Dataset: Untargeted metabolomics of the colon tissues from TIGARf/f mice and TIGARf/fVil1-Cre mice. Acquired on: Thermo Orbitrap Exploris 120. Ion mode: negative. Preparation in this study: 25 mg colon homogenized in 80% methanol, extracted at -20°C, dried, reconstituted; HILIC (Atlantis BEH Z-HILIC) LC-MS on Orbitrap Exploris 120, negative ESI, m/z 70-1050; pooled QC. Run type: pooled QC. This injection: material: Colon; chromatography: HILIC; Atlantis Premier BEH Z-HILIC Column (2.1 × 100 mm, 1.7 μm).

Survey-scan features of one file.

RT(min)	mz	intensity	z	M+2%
5.17	344.032	2.4e4	-	-
5.18	128.035	4.5e5	-	-
5.18	350.040	1.5e5	1	-
5.18	514.046	7.4e4	1	-
5.18	410.061	3.0e4	-	-
5.18	236.105	2.8e4	-	-
5.18	94.925	2.4e4	-	-
5.18	120.032	1.9e5	-	-
5.18	593.942	4.2e4	-	-
5.19	119.947	2.0e5	-	-
5.19	432.043	1.0e5	1	-
5.19	135.031	6.0e4	-	-
5.19	147.963	4.7e4	-	-
5.19	141.013	3.8e4	-	-
5.19	288.066	2.8e4	-	-
5.19	141.021	2.7e4	-	-
5.19	116.973	1.8e5	-	-
5.19	712.963	3.1e4	-	-
5.20	569.981	2.8e4	-	-
5.20	85.004	2.8e5	-	-
5.20	413.036	5.6e4	-	-
5.20	606.915	2.7e4	-	-
5.20	125.043	2.3e4	-	-
5.21	126.905	2.3e5	-	-
5.21	392.975	4.8e4	-	-
5.21	112.015	2.3e4	-	-
5.21	179.056	4.2e5	-	-
5.21	130.992	2.9e4	-	-
5.21	121.016	2.8e4	-	-
5.21	284.030	2.6e4	-	-
5.21	530.020	2.5e4	-	-
5.22	128.035	4.4e5	-	-
5.22	133.014	2.7e5	-	-
5.22	92.025	2.9e4	-	-
5.22	367.029	2.3e4	-	-
5.22	386.942	4.8e4	-	-
5.22	495.965	4.6e4	-	-
5.23	548.957	2.8e4	-	-
5.24	310.972	3.0e4	-	-
5.24	179.056	4.1e5	-	-
5.24	135.031	5.7e4	-	-
5.25	532.983	4.0e4	-	-
5.25	298.130	2.5e4	-	-
5.25	130.087	1.6e5	-	-
5.25	183.139	2.7e4	-	-
5.25	487.977	2.4e4	-	-
5.25	274.976	2.6e4	-	-
5.25	757.948	2.5e4	-	-
5.25	109.016	2.3e4	-	-
5.26	133.014	3.0e5	-	-
5.26	598.954	2.7e4	-	-
5.26	80.002	2.6e4	-	-
5.27	450.980	4.0e4	-	-
5.27	633.934	2.6e4	-	-
5.27	680.957	2.6e4	-	-
5.27	291.091	2.6e4	-	-
5.27	78.959	1.4e5	-	-
5.27	569.898	3.1e4	-	-
5.27	527.970	2.6e4	-	-
5.27	344.958	2.6e4	-	-
5.28	114.056	1.7e5	-	-
5.28	580.942	2.7e4	-	-
5.28	93.009	2.3e4	-	-
5.28	204.971	2.4e4	-	-
5.29	78.959	1.4e5	-	-
5.29	126.905	2.6e5	-	-
5.29	540.054	7.7e4	-	-
5.29	141.013	2.5e4	-	-
5.30	114.934	5.2e4	-	-
5.30	662.102	2.9e4	-	-
5.31	133.014	3.0e5	-	-
5.31	146.046	2.8e5	-	-
5.31	545.013	2.4e4	-	-
5.32	102.056	1.0e5	-	-
5.32	414.037	5.2e4	-	-
5.32	417.011	3.3e4	-	-
5.32	578.043	2.9e4	-	-
5.32	250.031	1.5e5	-	-
5.32	168.028	1.4e5	-	-
5.32	253.005	6.2e4	-	-
5.32	231.023	4.1e4	-	-
5.32	496.040	3.5e4	-	-
5.32	225.987	2.8e4	-	-
5.32	499.014	2.5e4	-	-
5.33	332.034	6.1e4	-	-
5.33	335.009	2.4e4	-	-
5.33	128.035	5.1e5	-	-
5.33	273.038	1.6e5	-	-
5.34	575.997	2.3e4	-	-
5.35	598.955	3.0e4	-	-
5.36	132.030	9.5e4	-	-
5.36	812.932	2.9e4	-	-
5.37	236.015	4.7e4	-	-
5.37	552.036	2.3e4	-	-
5.37	154.012	2.3e4	-	-
5.37	116.973	1.8e5	-	-
5.39	318.019	2.7e4	-	-
5.39	632.952	5.5e4	-	-
5.40	356.979	3.4e4	-	-
5.40	133.014	3.4e5	-	-
